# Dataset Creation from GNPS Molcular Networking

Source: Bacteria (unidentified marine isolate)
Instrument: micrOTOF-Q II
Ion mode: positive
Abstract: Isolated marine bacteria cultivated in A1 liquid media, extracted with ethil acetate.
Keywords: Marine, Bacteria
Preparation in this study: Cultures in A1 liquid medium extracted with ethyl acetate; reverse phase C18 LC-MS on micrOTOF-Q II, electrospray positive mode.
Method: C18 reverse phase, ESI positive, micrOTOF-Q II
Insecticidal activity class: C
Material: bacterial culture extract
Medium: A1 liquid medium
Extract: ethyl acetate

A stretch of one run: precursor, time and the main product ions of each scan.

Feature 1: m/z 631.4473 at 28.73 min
117.090  30
121.066  24
131.069  20
133.086  80
283.177  22
285.278  63
291.230  21
305.244  32
309.185  20
329.301  44
330.304  19
335.263  29
337.205  22
353.206  28
355.210  34
395.364  28
413.379  100
414.378  47
481.351  43
539.391  28
615.441  72
616.443  20

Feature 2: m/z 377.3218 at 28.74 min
67.054  14
86.943  14
95.044  26
105.065  22
110.938  11
111.131  20
119.090  21
133.110  14
151.088  18
236.769  11
255.228  100
312.225  18
323.255  11
324.145  15
335.183  32
336.053  24
340.272  18
348.263  21
349.224  17
360.181  21
360.332  21
375.216  28

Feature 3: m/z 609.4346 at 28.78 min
133.086  91
265.163  23
285.279  85
297.235  24
309.201  100
328.249  54
329.306  85
347.218  25
350.787  24
353.217  50
357.129  26
371.779  28
373.319  23
397.237  38
421.350  31
441.276  42
495.304  28
496.404  25
568.455  23
573.348  35
591.363  54
593.418  28

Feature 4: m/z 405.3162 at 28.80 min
100.082  30
105.075  39
109.019  22
110.999  41
154.062  21
160.943  11
255.221  46
270.080  35
273.327  8
275.129  17
277.208  48
296.093  22
316.267  23
327.261  12
333.019  11
337.253  14
355.265  23
367.318  22
371.284  19
387.235  15
403.276  100
403.403  26

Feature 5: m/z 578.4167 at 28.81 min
100.993  5
265.041  5
268.182  5
286.230  6
288.070  5
289.316  5
291.218  6
292.074  6
302.200  5
312.197  5
409.341  5
427.319  5
431.349  5
436.275  5
441.306  5
482.342  5
516.365  6
540.374  5
541.373  6
561.370  5
576.375  13
578.418  100

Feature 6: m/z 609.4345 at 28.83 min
89.056  17
117.091  39
131.066  17
133.084  100
265.155  37
285.280  69
287.175  25
295.681  20
297.231  25
309.192  52
327.196  38
329.300  61
330.298  22
333.184  16
353.224  40
377.222  15
397.239  50
441.265  20
503.309  22
505.396  15
591.364  19
600.918  21

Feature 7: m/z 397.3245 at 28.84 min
91.049  14
92.050  7
105.064  13
119.078  8
121.061  10
125.054  8
145.104  8
241.156  8
277.212  45
278.214  16
283.223  40
291.252  8
295.225  32
296.223  13
305.258  17
309.241  17
357.146  100
358.147  26
366.288  11
381.092  8
395.346  16
397.321  48

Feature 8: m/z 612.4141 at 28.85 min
133.088  87
265.164  36
267.184  22
284.183  34
285.277  100
286.276  25
287.279  22
299.734  25
309.183  38
327.205  32
329.302  65
330.300  39
353.223  20
371.235  21
377.216  33
397.268  24
415.250  86
441.271  34
591.346  21
592.381  19
601.417  24
612.420  18

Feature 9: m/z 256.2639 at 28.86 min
102.101  20
116.102  9
121.052  8
123.107  11
129.069  12
130.140  12
183.147  2
256.260  100

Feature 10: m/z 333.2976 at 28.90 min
107.078  37
109.096  29
110.108  21
111.078  22
120.087  42
121.091  39
131.048  39
254.971  15
255.244  100
261.226  46
279.878  7
299.189  36
309.900  25
319.280  40
331.232  64

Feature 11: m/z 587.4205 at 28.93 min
117.085  35
133.084  100
265.163  42
285.280  52
287.224  21
291.232  53
292.237  18
305.253  41
309.194  29
311.188  91
312.191  22
327.210  26
329.303  54
349.277  29
353.214  46
355.207  74
397.246  23
437.326  25
455.325  21
495.365  37
571.415  100
572.422  39

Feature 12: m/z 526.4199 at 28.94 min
105.065  8
111.113  6
121.066  8
127.041  6
133.085  11
291.228  16
309.177  6
311.185  12
315.287  19
327.200  54
328.204  16
339.281  9
353.291  6
357.142  9
371.213  8
387.239  7
421.355  9
509.403  100
510.403  22
511.411  13
524.295  12
524.559  15

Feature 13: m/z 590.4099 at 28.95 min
119.080  34
133.088  73
261.220  35
285.274  42
291.230  100
292.230  31
305.244  38
311.188  83
312.180  36
327.201  25
329.301  37
331.266  34
349.274  30
353.217  23
355.214  38
427.304  32
437.319  36
455.339  25
571.422  85
572.417  32
588.438  71
590.402  27

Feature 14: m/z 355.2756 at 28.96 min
109.014  2
111.067  2
121.073  3
131.109  1
198.197  2
274.185  2
296.171  4
313.179  2
314.242  2
321.279  1
337.249  2
353.263  8
355.280  100

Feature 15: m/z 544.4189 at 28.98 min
103.051  16
105.066  13
119.087  16
121.057  14
291.234  18
292.052  37
293.176  15
305.250  86
311.178  100
312.187  14
345.291  38
349.271  16
387.227  13
426.132  14
451.345  14
469.344  15
527.389  59
528.397  30
542.163  47
542.368  19
542.553  18
544.423  26

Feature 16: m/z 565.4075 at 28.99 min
107.082  18
109.101  16
117.089  13
133.086  18
177.115  14
267.210  18
275.210  16
281.298  25
285.269  40
291.219  13
298.344  21
309.213  19
310.301  14
312.319  46
329.312  24
353.211  14
357.146  100
441.276  14
522.470  19
562.558  34
563.391  17
563.574  29

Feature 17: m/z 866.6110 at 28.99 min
143.110  63
307.236  68
309.252  83
316.122  100
335.235  52
341.287  100
342.298  45
358.759  60
367.305  46
391.201  52
423.126  56
425.802  78
438.316  59
445.303  72
446.259  45
484.342  46
506.344  47
522.367  60
525.366  51
558.590  46
605.506  76
605.997  46

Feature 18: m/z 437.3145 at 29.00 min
99.034  2
106.093  2
117.069  2
119.077  1
133.089  3
181.078  2
261.108  2
269.263  2
279.162  2
283.214  3
291.232  3
303.126  2
317.107  2
324.079  5
351.131  2
357.146  11
375.153  2
382.304  2
386.297  2
412.326  2
419.265  2
437.320  100

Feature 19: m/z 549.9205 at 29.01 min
117.088  42
119.088  9
137.040  9
265.160  8
291.210  33
292.209  15
319.250  8
325.277  11
337.253  24
350.266  12
355.261  36
357.157  20
357.273  26
367.271  9
399.294  100
400.299  15
499.356  20
517.389  30
530.416  10
532.424  13
547.456  16
548.324  13

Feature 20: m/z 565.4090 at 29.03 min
97.101  24
117.087  36
133.084  100
283.172  27
285.276  64
286.281  13
298.342  20
309.194  33
312.322  17
329.300  50
333.177  14
353.219  33
357.145  13
371.247  16
391.340  11
397.233  17
415.266  13
459.298  15
503.296  19
529.324  13
547.334  21
563.395  15

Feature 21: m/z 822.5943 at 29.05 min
133.079  14
205.149  9
285.208  9
286.102  10
303.270  9
323.740  10
336.246  9
357.138  12
357.252  9
365.305  9
371.239  10
402.290  9
423.313  43
474.038  15
496.135  9
525.373  10
537.488  10
551.471  11
564.309  9
613.432  18
806.578  9
822.593  100

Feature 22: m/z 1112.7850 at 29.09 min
134.082  5
277.211  5
323.263  5
336.167  7
389.115  5
415.219  6
420.230  7
425.222  5
513.378  5
525.434  6
527.281  5
561.327  5
565.322  5
576.503  5
623.340  6
625.250  5
757.446  5
803.534  18
864.570  7
889.153  5
1110.613  7
1112.782  100

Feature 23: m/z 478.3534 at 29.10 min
87.036  29
91.052  64
95.085  81
97.069  29
101.056  30
107.079  100
109.095  79
113.090  32
119.085  47
121.100  79
135.120  42
258.797  29
283.161  29
285.146  30
315.251  30
363.227  42
375.349  30
450.691  29
457.475  34
459.285  43
465.381  28
478.350  55

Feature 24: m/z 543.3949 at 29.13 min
102.086  14
105.071  15
121.060  26
133.086  78
283.177  22
285.278  48
287.243  22
291.238  17
305.244  100
306.255  26
309.194  24
311.185  59
329.306  32
345.281  27
346.281  14
353.216  22
355.241  15
397.238  21
411.302  18
451.333  15
527.393  50
528.397  19

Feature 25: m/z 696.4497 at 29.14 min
97.025  7
109.042  3
109.097  3
127.038  7
267.266  16
268.266  4
393.294  4
411.311  30
412.310  8
413.308  3
429.315  7
481.350  42
482.354  15
483.347  3
499.361  100
500.365  36
501.366  7

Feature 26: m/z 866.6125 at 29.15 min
99.041  45
104.070  31
120.061  25
289.236  25
321.809  30
339.284  28
339.403  20
342.286  37
358.886  25
396.396  25
415.805  24
429.256  40
467.400  20
520.420  22
525.415  26
554.215  21
606.542  34
701.390  100
702.414  54
735.385  26
809.566  24
829.269  23

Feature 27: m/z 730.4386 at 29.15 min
95.091  8
105.034  49
107.083  7
109.096  12
127.036  6
267.268  20
307.275  8
316.103  6
394.297  5
411.310  13
429.315  4
430.321  4
515.332  18
516.330  12
533.342  100
534.355  21
535.316  7
537.370  5
591.536  25
592.534  11
727.480  6
728.542  15

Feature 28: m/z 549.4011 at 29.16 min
105.040  8
107.084  7
111.036  6
115.074  8
117.087  36
119.085  100
120.090  13
121.101  10
133.066  12
292.227  6
307.119  7
367.278  7
397.194  14
407.293  14
411.184  9
426.313  9
439.272  8
465.336  11
483.344  7
531.271  25
531.408  14
546.431  6

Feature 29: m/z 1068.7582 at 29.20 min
89.053  3
117.089  2
133.084  8
134.085  2
140.150  2
288.097  3
361.063  2
373.295  2
390.216  2
427.205  2
471.685  2
485.287  2
507.399  2
555.428  2
563.332  2
588.420  2
695.470  2
701.403  4
728.520  2
1051.753  4
1053.680  2
1068.759  100

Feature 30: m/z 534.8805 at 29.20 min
105.030  57
108.077  27
119.094  30
133.068  27
146.090  28
275.164  28
278.175  30
279.171  32
280.051  30
293.133  32
306.316  36
307.187  45
312.246  32
327.210  27
375.190  41
398.279  30
431.298  47
450.199  27
474.265  28
516.362  34
532.424  28
533.326  100
